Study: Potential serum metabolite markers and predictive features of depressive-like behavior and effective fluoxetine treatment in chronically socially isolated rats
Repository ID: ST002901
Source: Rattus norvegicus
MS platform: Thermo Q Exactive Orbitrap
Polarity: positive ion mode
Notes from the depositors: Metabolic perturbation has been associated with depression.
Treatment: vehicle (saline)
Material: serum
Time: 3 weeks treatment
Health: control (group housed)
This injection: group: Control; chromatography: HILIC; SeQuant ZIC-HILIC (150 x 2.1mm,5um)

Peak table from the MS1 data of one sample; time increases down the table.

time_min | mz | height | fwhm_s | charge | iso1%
12.32 | 183.019 | 1.0e5 | 13 | - | -
12.38 | 104.107 | 1.6e6 | 17 | - | -
12.38 | 199.990 | 1.3e5 | 20 | - | -
12.38 | 135.048 | 1.2e5 | 13 | - | -
12.43 | 76.039 | 1.5e6 | 13 | - | -
12.43 | 144.982 | 9.9e5 | 13 | 1 | 5
12.43 | 197.001 | 7.2e5 | 20 | - | -
12.43 | 110.020 | 3.4e5 | 17 | - | -
12.43 | 224.011 | 2.9e5 | 17 | - | -
12.43 | 141.958 | 1.4e5 | 17 | - | -
12.43 | 180.989 | 1.4e5 | 20 | - | -
12.43 | 181.988 | 1.3e5 | 20 | - | -
12.43 | 209.946 | 1.3e5 | 17 | - | -
12.43 | 199.001 | 9.4e4 | 17 | - | -
12.43 | 186.981 | 5.7e4 | 33 | - | -
12.43 | 155.974 | 5.1e4 | 20 | - | -
12.43 | 195.993 | 5.0e4 | 26 | - | -
12.43 | 103.955 | 3.2e4 | 93 | - | -
12.43 | 199.107 | 2.2e4 | 20 | - | -
12.43 | 130.061 | 2.1e4 | 17 | - | -
12.49 | 74.096 | 1.2e6 | 17 | - | -
12.49 | 138.995 | 4.9e5 | 27 | - | -
12.49 | 154.990 | 4.8e5 | 30 | - | -
12.49 | 164.091 | 4.6e5 | 13 | - | -
12.49 | 139.988 | 2.0e5 | 20 | - | -
12.49 | 180.021 | 1.7e5 | 17 | - | -
12.49 | 331.110 | 1.3e5 | 33 | - | -
12.49 | 181.014 | 1.2e5 | 27 | - | -
12.49 | 196.016 | 1.2e5 | 26 | - | -
12.49 | 310.112 | 1.1e5 | 23 | - | -
12.49 | 126.022 | 8.9e4 | 73 | - | -
12.49 | 138.055 | 8.6e4 | 23 | - | -
12.49 | 291.118 | 7.8e4 | 23 | - | -
12.49 | 157.006 | 7.2e4 | 33 | - | -
12.49 | 226.012 | 7.0e4 | 23 | - | -
12.49 | 169.977 | 7.0e4 | 27 | - | -
12.49 | 270.977 | 5.6e4 | 13 | - | -
12.49 | 153.011 | 5.1e4 | 20 | - | -
12.49 | 216.922 | 4.3e4 | 13 | - | -
12.49 | 273.107 | 3.9e4 | 27 | - | -
